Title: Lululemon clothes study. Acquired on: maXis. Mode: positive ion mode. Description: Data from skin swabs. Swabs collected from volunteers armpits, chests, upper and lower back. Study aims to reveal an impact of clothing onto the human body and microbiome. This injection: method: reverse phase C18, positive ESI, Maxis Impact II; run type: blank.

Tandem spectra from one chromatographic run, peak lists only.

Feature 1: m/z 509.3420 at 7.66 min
strong (>30%): 509.3430 507.3358 493.4142
medium (5-30%): 175.0703 184.0628 193.1227 507.5169 449.3275 97.0621 265.1433 137.1273 305.2195 337.1011 303.2291 389.3255 506.4856 299.2990 177.1157 465.3141 189.0978 282.3138 306.1561 319.2201 349.2863 494.3817 184.8525 337.1414 365.2187

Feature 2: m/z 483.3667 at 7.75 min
strong (>30%): 97.1010 125.0952 469.3571 255.2309 267.1612 480.3404 118.0995 377.3135 371.8865 379.2967 437.9566 189.1308 259.0502 423.3603 450.2232 456.1372 463.3792 165.0932 425.2432
medium (5-30%): 375.1619 476.5420 452.1310 441.1883 309.8961

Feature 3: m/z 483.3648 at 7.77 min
strong (>30%): 483.3697
medium (5-30%): 189.1106 125.0955 481.3521 135.0878 227.1346 481.4228 171.0910 97.0820 481.3684 191.1825 153.0914 115.0764 195.1264 293.1576 245.0614 469.3707 467.3752 97.1004 123.9798 324.9428 337.1458 299.2515 465.3883 125.1533 403.3889 172.1293 229.1486

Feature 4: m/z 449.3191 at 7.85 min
strong (>30%): 449.3231
medium (5-30%): 293.1537 179.0958 95.0499 344.2800 275.2780 117.0888 145.1085 404.3166 413.3482 429.3513 383.2745 447.0805 217.0078 181.1591 447.2953
weak (<5%): 211.9883

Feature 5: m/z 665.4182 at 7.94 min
strong (>30%): 665.4261
medium (5-30%): 505.3346 109.1015 297.1360 306.8326 663.4285 172.1238 409.1737 662.4581 663.3857 233.0595 370.2330 491.3225 172.9897 401.3428 491.2916 600.3077 255.1417 311.2999 661.4543 190.1317 301.1383 389.2510 647.4545 417.2971 663.4856 663.6021 394.2925

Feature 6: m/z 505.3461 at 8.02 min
strong (>30%): 505.3472
medium (5-30%): 503.3447 273.0750 449.2470 231.1600 284.3383 407.4094 469.3866 502.3660 194.1229 481.9778 215.0143 490.0912 425.3494 238.2502 380.2469 502.0491 380.2741
weak (<5%): 197.0445

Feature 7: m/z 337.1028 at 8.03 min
strong (>30%): 337.1032
medium (5-30%): 318.1678 335.1815 335.2227 135.1176 191.1793 111.1181 191.0637 311.8587
weak (<5%): 190.8793

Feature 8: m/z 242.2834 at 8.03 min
strong (>30%): 242.2843
medium (5-30%): 179.1224

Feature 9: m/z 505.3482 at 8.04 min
strong (>30%): 505.3485
medium (5-30%): 99.0836 423.3641 143.0742 184.8905 391.2849 503.3525 251.1020 255.2339 201.1612 223.1229 265.1305 266.1561 267.2749 392.2585 327.2869 444.3476 503.1210 249.1116 463.3575 480.8858 137.1460 488.3737 184.1060

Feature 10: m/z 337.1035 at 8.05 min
strong (>30%): 337.1044
medium (5-30%): 335.2211 171.0621 335.2794 227.2080 249.1306 275.2716 291.1591 155.1729 321.0483
weak (<5%): 275.0700 288.9072 74.9375

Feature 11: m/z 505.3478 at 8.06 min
strong (>30%): 505.3510
medium (5-30%): 150.1388 91.0526 337.1783 205.1608 459.3541 279.1576 389.0745 467.4090 485.3685 83.0883 259.0214 195.0984 477.9821 402.1294 469.3744 473.3564 297.2357 184.8852 503.3441 169.9544 501.5280 401.8618

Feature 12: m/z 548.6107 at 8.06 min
strong (>30%): 548.6100 298.3518 296.3403 455.2318 327.2871 427.3237 546.5124 493.3952 533.4258 469.3054 102.0935 189.1418 482.2278 127.0742 133.1090 523.1772 546.4146 546.5985
medium (5-30%): 338.0748 462.9121 508.5478 532.1387 299.3545 477.3423 174.0837 505.3260 341.4004 544.6889
